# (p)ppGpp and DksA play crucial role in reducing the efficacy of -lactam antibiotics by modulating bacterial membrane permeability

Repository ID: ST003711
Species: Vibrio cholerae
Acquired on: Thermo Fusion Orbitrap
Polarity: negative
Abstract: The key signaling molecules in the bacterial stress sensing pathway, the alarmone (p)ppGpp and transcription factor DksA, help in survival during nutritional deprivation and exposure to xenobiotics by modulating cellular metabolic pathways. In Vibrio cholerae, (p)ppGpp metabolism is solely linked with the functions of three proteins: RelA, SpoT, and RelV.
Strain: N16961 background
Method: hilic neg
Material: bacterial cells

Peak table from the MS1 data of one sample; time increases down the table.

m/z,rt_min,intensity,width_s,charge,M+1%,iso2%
434.266,4.74,2.8e4,208,1,37,-
281.036,4.74,2.5e4,7,-,-,-
513.149,4.74,2.3e4,11,-,-,-
719.488,4.74,2.3e4,7,1,44,-
319.058,4.74,2.2e4,21,-,-,-
393.278,4.74,2.1e4,11,-,-,-
365.247,4.74,2.0e4,12,-,-,-
395.988,4.74,1.6e4,25,-,-,-
489.906,4.74,1.5e4,23,-,-,-
194.997,4.74,1.3e4,11,-,-,-
244.130,4.74,1.3e4,16,-,-,-
487.908,4.74,1.2e4,23,-,-,-
420.251,4.74,1.2e4,37,-,-,-
745.503,4.74,1.1e4,16,-,-,-
525.882,4.74,9.8e3,23,-,-,-
321.055,4.74,7.6e3,19,-,-,-
225.062,4.74,5.9e3,28,-,-,-
545.851,4.74,5.0e3,7,-,-,-
161.045,4.77,2.5e4,27,-,-,-
350.072,4.77,1.7e4,23,-,-,-
464.023,4.77,1.5e4,25,-,-,-
450.007,4.77,1.3e4,25,-,-,-
127.040,4.77,1.2e4,18,-,-,-
415.973,4.77,1.1e4,25,-,-,-
342.040,4.77,9.6e3,23,-,-,-
537.956,4.77,8.5e3,21,-,-,-
523.885,4.77,8.4e3,23,-,-,-
413.179,4.77,7.5e3,11,-,-,-
486.024,4.77,7.4e3,19,-,-,-
488.021,4.77,6.8e3,21,-,-,-
837.586,4.77,6.4e3,16,-,-,-
515.909,4.77,6.3e3,16,-,-,-
527.927,4.77,6.0e3,18,-,-,-
362.898,4.77,5.0e3,19,-,-,-
345.080,4.80,3.5e4,25,-,-,-
541.856,4.80,3.1e4,23,-,-,-
412.091,4.80,2.3e4,25,-,-,-
617.786,4.80,1.9e4,21,-,-,-
543.854,4.80,1.8e4,23,-,-,-
242.052,4.80,1.8e4,30,-,-,-
715.039,4.80,9.6e3,19,-,-,-
160.061,4.80,9.4e3,25,-,-,-
287.125,4.80,9.1e3,7,-,-,-
765.651,4.80,8.9e3,21,-,-,-
133.015,4.80,8.5e3,16,-,-,-
749.678,4.80,7.9e3,18,-,-,-
159.066,4.80,7.5e3,28,-,-,-
823.610,4.80,7.3e3,21,-,-,-
359.018,4.80,7.3e3,19,-,-,-
601.812,4.80,7.2e3,23,-,-,-
453.947,4.80,7.1e3,16,-,-,-
882.907,4.80,7.0e3,9,-,-,-
131.084,4.80,6.8e3,28,-,-,-
203.087,4.80,6.5e3,28,-,-,-
677.742,4.80,6.4e3,19,-,-,-
841.581,4.80,6.1e3,19,-,-,-
171.030,4.80,6.0e3,14,-,-,-
207.051,4.80,5.1e3,25,-,-,-
604.154,4.83,4.7e4,21,1,19,-
431.947,4.83,3.1e4,25,-,-,-
340.043,4.83,2.9e4,27,-,-,-
113.024,4.83,2.6e4,25,-,-,-
749.018,4.83,2.3e4,19,-,-,-
579.812,4.83,2.0e4,27,-,-,-
689.721,4.83,2.0e4,21,-,-,-
615.789,4.83,1.9e4,25,-,-,-
691.719,4.83,1.8e4,21,-,-,-
451.950,4.83,1.6e4,25,-,-,-
577.815,4.83,1.4e4,27,-,-,-
414.088,4.83,1.3e4,28,-,-,-
900.879,4.83,1.3e4,19,-,-,-
753.013,4.83,1.2e4,19,-,-,-
693.716,4.83,1.0e4,21,-,-,-
822.951,4.83,1.0e4,18,-,-,-
599.815,4.83,8.9e3,23,-,-,-
896.883,4.83,8.7e3,18,-,-,-
462.148,4.83,8.5e3,18,-,-,-
687.724,4.83,8.4e3,21,-,-,-
673.747,4.83,8.4e3,19,-,-,-
752.018,4.83,8.4e3,18,-,-,-
561.841,4.83,7.7e3,21,-,-,-
972.813,4.83,7.5e3,19,-,-,-
763.654,4.83,7.3e3,19,-,-,-
733.045,4.83,6.9e3,16,-,-,-
619.784,4.83,6.7e3,19,-,-,-
679.062,4.83,6.5e3,18,-,-,-
513.911,4.83,6.5e3,18,-,-,-
825.607,4.83,6.2e3,18,-,-,-
678.086,4.83,6.0e3,18,-,-,-
491.903,4.83,5.4e3,18,-,-,-
429.950,4.86,4.6e4,25,-,-,-
675.086,4.86,4.4e4,21,1,25,66
503.882,4.86,3.4e4,27,-,-,-
469.921,4.86,3.0e4,25,-,-,-
639.109,4.86,2.4e4,23,1,27,40
143.035,4.86,2.4e4,23,-,-,-
439.979,4.86,2.2e4,25,-,-,-
71.014,4.86,2.0e4,34,-,-,-
539.859,4.86,1.8e4,23,-,-,-
413.976,4.86,1.7e4,25,-,-,-
